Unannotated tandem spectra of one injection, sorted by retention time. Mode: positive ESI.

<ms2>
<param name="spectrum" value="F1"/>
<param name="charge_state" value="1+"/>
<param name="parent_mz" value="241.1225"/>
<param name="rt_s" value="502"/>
<mz>91.0543 93.0700 105.0700 107.0857 121.1012 147.0442 149.0599 163.1120 173.0600 180.0932 186.0399 191.1069 195.0453 195.1172 208.0886 209.1173 223.1123 241.1225</mz>
<I>6 7 7 6 9 100 66 9 13 8 5 8 5 15 36 8 79 11</I>
</ms2>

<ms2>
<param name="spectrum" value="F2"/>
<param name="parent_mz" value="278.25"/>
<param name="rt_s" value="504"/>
<mz>163.1120 233.1903 278.2478</mz>
<I>5 100 56</I>
</ms2>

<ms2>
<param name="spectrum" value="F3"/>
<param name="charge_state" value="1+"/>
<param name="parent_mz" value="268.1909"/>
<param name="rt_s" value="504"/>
<mz>83.0848 95.0856 100.1122 117.0547 140.1072 141.0912 168.1021 169.0861 250.1804</mz>
<I>11 12 21 12 5 5 68 9 100</I>
</ms2>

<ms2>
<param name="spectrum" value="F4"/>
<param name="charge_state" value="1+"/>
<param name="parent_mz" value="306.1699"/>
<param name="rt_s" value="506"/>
<mz>81.0700 93.0699 95.0855 105.0699 107.0855 121.0648 123.0804 133.0648 143.0856 147.0441 149.0598 151.0754 197.1325 207.1170 225.1277 243.1380 271.1328 289.1432</mz>
<I>10 56 17 28 16 15 11 10 11 39 26 69 24 24 71 85 80 100</I>
</ms2>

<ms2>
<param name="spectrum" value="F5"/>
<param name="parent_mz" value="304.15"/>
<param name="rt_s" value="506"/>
<mz>147.0441 149.0598 173.0598 208.0884 223.1120 241.1224 269.1172 287.1276</mz>
<I>78 27 5 8 100 25 35 41</I>
</ms2>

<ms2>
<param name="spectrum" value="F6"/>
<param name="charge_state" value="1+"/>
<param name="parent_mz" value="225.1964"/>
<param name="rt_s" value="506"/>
<mz>83.0855 100.1119 143.1177 225.1959</mz>
<I>8 57 11 100</I>
</ms2>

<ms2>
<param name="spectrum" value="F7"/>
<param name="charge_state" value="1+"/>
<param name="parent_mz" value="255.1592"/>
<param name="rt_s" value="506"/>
<mz>95.0856 109.1013 125.0963 135.0805 137.0963 139.0754 149.1327 151.1483 167.1432 195.1382 255.1594</mz>
<I>5 15 4 5 6 12 11 11 9 100 11</I>
</ms2>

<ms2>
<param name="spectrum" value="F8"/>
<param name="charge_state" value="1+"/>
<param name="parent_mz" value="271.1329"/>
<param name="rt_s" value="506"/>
<mz>81.0701 91.0543 93.0700 95.0856 105.0700 107.0856 109.1013 119.0493 121.0649 143.0857 147.0442 147.0806 149.0599 151.0756 155.0856 197.1327 207.1177 225.1281</mz>
<I>13 14 100 16 45 20 12 14 20 11 38 9 19 18 12 15 18 30</I>
</ms2>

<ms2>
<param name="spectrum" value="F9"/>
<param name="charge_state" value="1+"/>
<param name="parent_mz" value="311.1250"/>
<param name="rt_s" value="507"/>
<mz>99.0805 121.1014 139.1119 167.1068 181.0498 185.1174 209.1172 237.1121 265.1799 293.1746 311.1252</mz>
<I>4 4 7 37 3 4 16 9 76 71 100</I>
</ms2>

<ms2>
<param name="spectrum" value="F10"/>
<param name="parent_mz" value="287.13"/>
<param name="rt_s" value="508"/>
<mz>147.0442 149.0598 173.0599 208.0884 223.1120 241.1225 269.1173 287.1274</mz>
<I>100 24 5 14 69 8 5 5</I>
</ms2>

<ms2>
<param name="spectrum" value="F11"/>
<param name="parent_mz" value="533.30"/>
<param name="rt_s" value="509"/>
<mz>225.1966 309.1099 309.1464 327.1595</mz>
<I>29 100 4 23</I>
</ms2>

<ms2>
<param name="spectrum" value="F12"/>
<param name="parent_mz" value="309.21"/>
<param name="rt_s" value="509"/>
<mz>145.0543 227.1326 309.2104</mz>
<I>47 83 100</I>
</ms2>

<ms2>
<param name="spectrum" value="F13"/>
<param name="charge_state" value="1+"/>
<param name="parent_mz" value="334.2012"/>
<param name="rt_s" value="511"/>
<mz>81.0701 93.0699 95.0855 107.0855 111.0441 121.0652 129.0183 133.1015 185.0813 243.1383 271.1334 271.1693 299.1641 302.1763 316.1599 316.1947 317.1748 334.2049</mz>
<I>7 7 13 8 7 8 100 8 64 29 13 7 20 7 9 30 19 57</I>
</ms2>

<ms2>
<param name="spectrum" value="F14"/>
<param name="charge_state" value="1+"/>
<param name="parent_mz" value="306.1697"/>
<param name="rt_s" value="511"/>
<mz>111.0076 129.0182 130.0215 139.0025 157.0132 185.0809 186.0842 289.1430</mz>
<I>4 100 56 5 5 23 41 4</I>
</ms2>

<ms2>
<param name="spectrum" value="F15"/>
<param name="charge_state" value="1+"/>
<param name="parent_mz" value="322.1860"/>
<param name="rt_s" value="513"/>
<mz>111.0076 129.0182 139.0026 157.0132 185.0809 203.0914 259.1538</mz>
<I>4 100 6 6 76 11 8</I>
</ms2>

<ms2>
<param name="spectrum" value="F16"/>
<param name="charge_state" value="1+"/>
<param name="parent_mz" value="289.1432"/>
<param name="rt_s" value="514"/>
<mz>81.0700 93.0699 95.0855 105.0699 107.0856 119.0492 121.0648 143.0856 147.0441 149.0598 151.0754 157.1013 197.1325 207.1171 225.1278 243.1380 271.1329 289.1431</mz>
<I>15 100 25 57 23 18 42 15 44 30 62 17 34 26 61 56 19 21</I>
</ms2>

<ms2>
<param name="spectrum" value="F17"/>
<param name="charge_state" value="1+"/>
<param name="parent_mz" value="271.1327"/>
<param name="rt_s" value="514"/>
<mz>81.0701 91.0542 93.0699 95.0856 105.0699 107.0855 119.0493 121.0649 123.0805 147.0441 147.0805 149.0600 151.0755 155.0857 197.1327 207.1174 225.1281 243.1380</mz>
<I>10 13 100 16 34 16 10 28 8 26 9 15 18 8 12 13 21 9</I>
</ms2>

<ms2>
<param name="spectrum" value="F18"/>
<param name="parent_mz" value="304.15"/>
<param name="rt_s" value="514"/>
<mz>147.0441 149.0598 173.0598 208.0884 223.1120 225.1275 241.1224 269.1171 287.1276</mz>
<I>69 30 8 9 100 5 20 25 48</I>
</ms2>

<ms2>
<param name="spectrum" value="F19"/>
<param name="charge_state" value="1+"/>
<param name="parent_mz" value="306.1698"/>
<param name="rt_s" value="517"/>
<mz>81.0701 93.0700 95.0856 105.0700 107.0856 121.0649 129.0183 130.0217 147.0442 149.0600 151.0755 186.0843 197.1327 207.1172 225.1285 243.1382 271.1329 289.1434</mz>
<I>12 58 15 38 17 26 37 19 39 22 62 14 21 18 46 64 48 100</I>
</ms2>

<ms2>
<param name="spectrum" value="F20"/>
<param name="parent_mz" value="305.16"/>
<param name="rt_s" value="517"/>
<mz>113.0598 114.0632 129.0183 139.0027 147.0441 148.0475 149.0598 150.0632 157.0133 185.0810 224.1154 242.1259 270.1206 288.1310</mz>
<I>19 13 100 5 16 17 4 4 8 41 16 6 7 14</I>
</ms2>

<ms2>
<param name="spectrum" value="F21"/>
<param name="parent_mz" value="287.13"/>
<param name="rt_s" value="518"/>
<mz>113.0598 129.0183 147.0442 149.0599 173.0599 195.1170 197.1327 208.0885 223.1121 225.1276 241.1225 269.1173 287.1273</mz>
<I>19 6 86 30 5 5 5 21 100 13 16 8 6</I>
</ms2>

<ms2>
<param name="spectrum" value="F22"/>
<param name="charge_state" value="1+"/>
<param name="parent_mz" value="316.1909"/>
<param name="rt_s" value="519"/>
<mz>81.0701 86.0966 93.0700 95.0857 105.0700 107.0857 143.0857 147.0442 149.0600 151.0756 197.1327 207.1178 225.1279 243.1383 271.1331 289.1434 298.1805 316.1907</mz>
<I>15 12 52 16 28 16 14 44 18 34 17 27 100 25 25 25 22 91</I>
</ms2>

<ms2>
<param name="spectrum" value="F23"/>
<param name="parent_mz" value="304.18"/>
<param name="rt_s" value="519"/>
<mz>113.0598 147.0442 149.0598 173.0598 208.0885 223.1121 225.1277 241.1225 269.1172 287.1276</mz>
<I>50 87 24 5 9 100 9 31 32 39</I>
</ms2>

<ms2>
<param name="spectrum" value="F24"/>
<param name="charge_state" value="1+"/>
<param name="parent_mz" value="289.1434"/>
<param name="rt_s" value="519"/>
<mz>81.0701 93.0699 95.0856 105.0699 107.0856 119.0492 121.0648 143.0856 147.0442 149.0598 151.0755 155.0856 197.1325 207.1172 225.1278 243.1381 271.1330 289.1432</mz>
<I>35 81 17 39 23 15 20 20 57 22 48 16 30 36 100 37 22 17</I>
</ms2>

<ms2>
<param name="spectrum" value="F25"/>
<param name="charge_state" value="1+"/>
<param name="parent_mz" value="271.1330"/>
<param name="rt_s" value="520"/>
<mz>81.0701 93.0700 95.0856 105.0700 107.0856 119.0493 121.0649 143.0857 147.0442 149.0599 151.0755 155.0858 197.1327 207.1174 218.1624 225.1278 236.1730 271.1331</mz>
<I>48 100 18 47 22 21 20 17 45 17 21 18 23 26 38 79 27 25</I>
</ms2>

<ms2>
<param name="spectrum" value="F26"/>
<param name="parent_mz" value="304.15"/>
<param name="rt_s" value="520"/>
<mz>113.0598 147.0442 149.0599 173.0599 208.0885 223.1122 225.1279 241.1227 269.1172 287.1279</mz>
<I>22 85 30 4 8 100 5 38 25 42</I>
</ms2>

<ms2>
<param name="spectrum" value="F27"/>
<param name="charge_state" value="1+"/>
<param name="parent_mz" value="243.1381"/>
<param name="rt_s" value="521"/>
<mz>81.0701 93.0700 95.0854 105.0699 107.0856 119.0492 133.1013 147.1170 155.0857 157.1016 165.1277 175.1117 193.1225 197.1326 207.1171 215.1432 225.1280 243.1380</mz>
<I>20 33 14 36 20 14 26 40 26 12 34 18 40 49 20 15 64 100</I>
</ms2>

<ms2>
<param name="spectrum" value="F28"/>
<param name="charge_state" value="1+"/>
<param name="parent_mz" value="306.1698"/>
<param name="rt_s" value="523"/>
<mz>81.0701 93.0700 95.0856 105.0700 107.0856 121.0649 123.0805 129.0183 143.0856 147.0442 149.0600 151.0755 197.1326 207.1171 225.1281 243.1382 271.1329 289.1435</mz>
<I>14 55 16 23 16 11 9 13 10 29 15 56 17 21 68 80 28 100</I>
</ms2>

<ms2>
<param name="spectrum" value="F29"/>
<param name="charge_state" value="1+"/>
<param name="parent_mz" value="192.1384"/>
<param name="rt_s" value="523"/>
<mz>100.0757 110.0602 119.0493 192.1384</mz>
<I>6 24 100 97</I>
</ms2>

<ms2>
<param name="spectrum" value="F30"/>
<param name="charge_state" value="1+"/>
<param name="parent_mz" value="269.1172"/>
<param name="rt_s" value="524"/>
<mz>105.0700 147.0442 149.0598 173.0598 208.0885 223.1121</mz>
<I>5 100 19 11 17 30</I>
</ms2>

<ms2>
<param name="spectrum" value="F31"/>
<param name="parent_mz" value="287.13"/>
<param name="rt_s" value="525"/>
<mz>147.0442 149.0598 173.0598 208.0885 223.1120 225.1275 241.1225 269.1174 287.1274</mz>
<I>100 19 7 10 52 4 11 7 5</I>
</ms2>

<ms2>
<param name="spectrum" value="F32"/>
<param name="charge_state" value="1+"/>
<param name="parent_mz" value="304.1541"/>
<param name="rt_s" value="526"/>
<mz>147.0442 149.0599 195.1170 197.1325 208.0884 223.1121 225.1276 241.1225 269.1172 287.1277</mz>
<I>51 16 4 5 8 100 11 39 26 31</I>
</ms2>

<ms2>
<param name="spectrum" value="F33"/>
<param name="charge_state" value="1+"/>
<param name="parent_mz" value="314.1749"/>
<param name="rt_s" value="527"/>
<mz>133.0649 147.0443 149.0599 173.0601 176.1066 195.1177 197.1328 208.0887 223.1122 241.1225 251.1064 268.1696 269.1172 287.1285 296.1647 296.2365 314.1748</mz>
<I>5 83 17 4 8 4 5 13 100 13 5 5 12 5 27 9 53</I>
</ms2>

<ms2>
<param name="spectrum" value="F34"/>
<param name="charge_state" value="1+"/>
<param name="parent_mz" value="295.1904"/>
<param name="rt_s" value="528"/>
<mz>83.0857 97.1013 101.0235 119.0857 123.0442 133.1013 137.0598 153.0548 165.0549 175.1120 179.1068 183.0654 193.1225 211.1331 221.1176 239.1280 249.1851 267.1956</mz>
<I>27 23 45 18 24 33 46 21 48 34 49 41 100 23 70 50 28 83</I>
</ms2>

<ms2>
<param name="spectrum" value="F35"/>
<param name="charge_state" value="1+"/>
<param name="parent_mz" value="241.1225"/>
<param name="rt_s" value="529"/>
<mz>81.0701 95.0856 99.0806 107.0856 121.1014 135.1170 143.1069 147.0442 149.0599 163.1115 173.0599 180.0937 181.1228 195.1172 208.0885 209.1539 223.1122 241.1234</mz>
<I>8 9 6 7 7 7 17 90 55 7 29 8 6 14 58 33 100 15</I>
</ms2>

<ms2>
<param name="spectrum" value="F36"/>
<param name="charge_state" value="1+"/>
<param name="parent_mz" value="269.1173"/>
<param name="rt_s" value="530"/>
<mz>81.0701 147.0442 149.0599 173.0599 208.0885 223.1121 269.1171</mz>
<I>7 100 19 11 22 56 5</I>
</ms2>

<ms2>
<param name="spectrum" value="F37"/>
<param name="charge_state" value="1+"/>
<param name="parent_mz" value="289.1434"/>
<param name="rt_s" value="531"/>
<mz>81.0701 93.0700 95.0856 105.0700 107.0856 143.0857 147.0442 151.0755 155.0857 157.1014 197.0962 197.1327 199.1484 207.1173 210.1044 225.1278 243.1382 289.1428</mz>
<I>25 40 15 30 15 17 26 31 12 8 9 19 9 31 9 100 16 10</I>
</ms2>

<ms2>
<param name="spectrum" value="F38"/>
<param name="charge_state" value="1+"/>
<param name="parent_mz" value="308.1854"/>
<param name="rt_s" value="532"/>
<mz>81.0702 93.0700 95.0856 105.0700 107.0857 123.0806 151.0756 153.0912 171.0807 177.0913 199.1484 201.1638 209.1329 227.1436 245.1539 255.1383 273.1487 291.1591</mz>
<I>5 11 9 12 16 14 61 68 7 8 8 6 9 29 37 9 44 100</I>
</ms2>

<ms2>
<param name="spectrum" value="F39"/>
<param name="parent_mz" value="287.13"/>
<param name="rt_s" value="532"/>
<mz>81.0701 147.0442 149.0599 173.0599 195.1173 197.1326 205.1223 208.0885 223.1121 225.1276 241.1225 269.1174 287.1275</mz>
<I>6 75 25 5 5 8 7 18 100 10 19 12 8</I>
</ms2>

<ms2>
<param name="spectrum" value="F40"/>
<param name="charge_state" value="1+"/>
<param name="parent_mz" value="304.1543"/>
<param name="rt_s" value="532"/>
<mz>147.0442 149.0599 197.1326 208.0885 223.1121 225.1275 241.1225 269.1172 287.1277</mz>
<I>60 24 6 9 100 7 30 31 29</I>
</ms2>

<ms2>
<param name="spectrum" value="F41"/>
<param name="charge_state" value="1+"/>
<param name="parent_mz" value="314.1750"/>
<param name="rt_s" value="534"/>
<mz>147.0443 149.0599 173.0601 195.1175 208.0887 223.1122 241.1227 251.1068 269.1173 287.1281 296.1649 296.2377 314.1746</mz>
<I>95 16 6 4 11 100 17 5 15 6 12 7 69</I>
</ms2>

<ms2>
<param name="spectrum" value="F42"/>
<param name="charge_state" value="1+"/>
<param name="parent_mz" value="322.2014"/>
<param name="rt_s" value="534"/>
<mz>93.0699 95.0857 121.1013 129.0184 137.0963 157.0133 165.0913 167.1070 185.0811 191.1074 203.0910 213.1634 241.1600 259.1706 281.1515 287.1644 304.2033 305.1747</mz>
<I>11 6 7 100 7 7 19 46 66 6 9 5 17 60 8 55 4 73</I>
</ms2>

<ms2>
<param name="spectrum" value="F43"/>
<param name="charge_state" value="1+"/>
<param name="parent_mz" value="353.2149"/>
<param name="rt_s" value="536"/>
<mz>95.0856 109.1013 121.1012 123.1169 135.1169 149.1327 231.2109 257.2265 307.2089 353.2150</mz>
<I>4 9 5 8 9 7 11 9 100 61</I>
</ms2>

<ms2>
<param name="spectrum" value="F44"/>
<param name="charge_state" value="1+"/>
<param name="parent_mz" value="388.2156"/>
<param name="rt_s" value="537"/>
<mz>95.0855 109.1011 123.1169 171.0109 174.1279 185.0268 199.0425 213.0581 243.1385 265.0883 283.0668 289.1441 339.1627 357.1735 371.1868</mz>
<I>5 5 5 7 23 21 100 10 5 7 4 5 15 81 5</I>
</ms2>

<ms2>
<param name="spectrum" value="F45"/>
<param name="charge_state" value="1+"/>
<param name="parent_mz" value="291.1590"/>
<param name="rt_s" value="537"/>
<mz>81.0701 93.0700 95.0856 105.0699 107.0856 117.0548 123.0805 125.0961 143.0857 151.0755 153.0912 171.0806 189.0910 199.1484 227.1434 245.1537 273.1484 291.1586</mz>
<I>14 51 12 11 36 15 26 15 11 74 100 29 9 26 41 93 16 33</I>
</ms2>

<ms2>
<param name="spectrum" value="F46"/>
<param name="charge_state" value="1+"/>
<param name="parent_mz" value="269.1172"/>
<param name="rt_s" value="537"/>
<mz>147.0442 149.0599 208.0885 223.1121</mz>
<I>100 12 12 26</I>
</ms2>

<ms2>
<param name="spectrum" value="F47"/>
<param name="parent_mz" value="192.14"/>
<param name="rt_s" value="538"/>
<mz>100.0757 119.0493 150.0374 160.0218 192.1384</mz>
<I>6 100 14 26 87</I>
</ms2>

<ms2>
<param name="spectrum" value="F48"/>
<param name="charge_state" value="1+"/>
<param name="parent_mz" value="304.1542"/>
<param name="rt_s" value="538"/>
<mz>83.0493 147.0442 149.0599 173.0600 197.1327 208.0884 223.1122 225.1277 241.1226 269.1173 287.1277</mz>
<I>4 100 21 4 5 6 72 11 31 29 31</I>
</ms2>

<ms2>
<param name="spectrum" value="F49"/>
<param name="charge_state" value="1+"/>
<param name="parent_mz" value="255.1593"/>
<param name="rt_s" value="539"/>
<mz>107.0857 121.1012 125.0234 125.0962 143.0341 153.0912 159.1171 167.1432 177.1276 181.0861 195.1378 199.0967 205.1227 209.1534 223.0958 223.1330 237.1482 255.1599</mz>
<I>6 6 21 6 12 12 6 7 11 72 7 100 13 7 7 7 14 24</I>
</ms2>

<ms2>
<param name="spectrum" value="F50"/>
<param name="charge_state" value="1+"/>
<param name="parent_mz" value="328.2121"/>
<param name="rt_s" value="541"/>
<mz>107.0857 147.0442 149.0963 191.1068 201.1639 215.1434 219.1020 223.1120 229.1590 233.1175 241.1227 247.1695 257.1539 265.1800 275.1642 293.1747 310.2522 311.1850</mz>
<I>9 22 33 14 19 9 10 17 54 7 8 38 26 10 100 69 19 45</I>
</ms2>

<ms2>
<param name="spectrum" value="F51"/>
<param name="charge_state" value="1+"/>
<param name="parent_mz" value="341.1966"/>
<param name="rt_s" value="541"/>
<mz>97.0649 115.0391 167.1068 193.0862 207.1018 235.0967 253.1071 263.1642 291.1591 309.1694 323.1854 341.1969</mz>
<I>36 13 7 12 13 12 8 100 45 26 17 32</I>
</ms2>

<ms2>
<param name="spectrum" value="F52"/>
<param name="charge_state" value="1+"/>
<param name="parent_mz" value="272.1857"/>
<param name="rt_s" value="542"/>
<mz>104.0707 111.0806 139.0755 151.1483 195.1382 223.1333 241.1437 255.1593</mz>
<I>12 20 65 7 100 31 35 15</I>
</ms2>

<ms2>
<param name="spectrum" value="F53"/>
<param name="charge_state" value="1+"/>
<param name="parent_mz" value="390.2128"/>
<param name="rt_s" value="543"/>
<mz>83.0494 86.0966 93.0700 97.0649 101.0598 105.0700 107.0856 111.0442 129.0547 132.1020 145.1013 169.0863 187.0967 210.1492 226.1441 227.1279 294.2063 373.1862</mz>
<I>9 83 13 15 14 10 11 55 18 60 13 17 98 11 37 12 23 100</I>
</ms2>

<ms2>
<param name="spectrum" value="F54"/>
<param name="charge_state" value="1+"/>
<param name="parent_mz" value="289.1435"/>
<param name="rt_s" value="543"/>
<mz>81.0701 93.0700 95.0856 105.0700 107.0856 121.0649 123.0806 133.0648 147.0442 149.0599 151.0755 155.0856 197.1326 207.1172 225.1278 226.1805 243.1381 289.1428</mz>
<I>20 100 17 60 33 33 17 20 19 18 90 18 28 36 90 19 46 15</I>
</ms2>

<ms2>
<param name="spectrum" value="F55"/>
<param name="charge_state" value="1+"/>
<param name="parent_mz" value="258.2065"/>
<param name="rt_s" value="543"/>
<mz>81.0700 83.0856 93.0699 95.0855 97.1012 107.0855 121.1011 163.1481 173.1325 180.1746 181.1586 198.1852 208.1696 226.1802</mz>
<I>12 9 5 10 7 10 8 26 10 28 12 5 10 100</I>
</ms2>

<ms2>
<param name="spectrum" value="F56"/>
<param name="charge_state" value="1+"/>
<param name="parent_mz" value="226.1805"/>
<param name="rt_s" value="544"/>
<mz>81.0701 83.0857 93.0700 95.0856 97.0649 97.1013 107.0857 111.0806 121.1013 124.1122 138.1278 163.1483 173.1327 180.1749 181.1588 198.1854 208.1698 226.1805</mz>
<I>26 24 12 23 7 17 21 8 18 9 7 35 11 80 13 10 12 100</I>
</ms2>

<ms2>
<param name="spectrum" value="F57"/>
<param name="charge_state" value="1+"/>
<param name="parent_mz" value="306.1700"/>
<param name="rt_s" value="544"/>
<mz>81.0701 93.0700 95.0857 105.0700 107.0857 121.0650 129.0183 147.0443 149.0600 151.0756 197.1328 207.1172 225.1282 243.1385 243.1740 271.1333 289.1430 289.1798</mz>
<I>19 57 16 34 19 19 23 27 16 82 23 32 96 100 15 37 77 32</I>
</ms2>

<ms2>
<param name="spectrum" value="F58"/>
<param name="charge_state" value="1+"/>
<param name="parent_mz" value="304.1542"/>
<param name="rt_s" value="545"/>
<mz>147.0442 149.0599 173.0599 223.1121 241.1225 269.1172 287.1277</mz>
<I>100 13 5 61 34 14 41</I>
</ms2>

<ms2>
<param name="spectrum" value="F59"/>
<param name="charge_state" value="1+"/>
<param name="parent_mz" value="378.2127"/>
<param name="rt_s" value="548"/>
<mz>101.0598 111.0441 115.0755 201.1122 301.1646</mz>
<I>100 9 79 20 14</I>
</ms2>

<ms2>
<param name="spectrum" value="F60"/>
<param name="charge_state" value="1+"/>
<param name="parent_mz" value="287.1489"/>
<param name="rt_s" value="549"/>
<mz>111.0078 139.0027 147.0441 157.0133 223.1121</mz>
<I>8 69 6 100 5</I>
</ms2>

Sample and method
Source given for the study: environmental samples
MS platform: Q Exactive
Material: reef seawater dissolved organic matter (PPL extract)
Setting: coral reef, Moorea
Extract: solid-phase extraction (PPL)
Project: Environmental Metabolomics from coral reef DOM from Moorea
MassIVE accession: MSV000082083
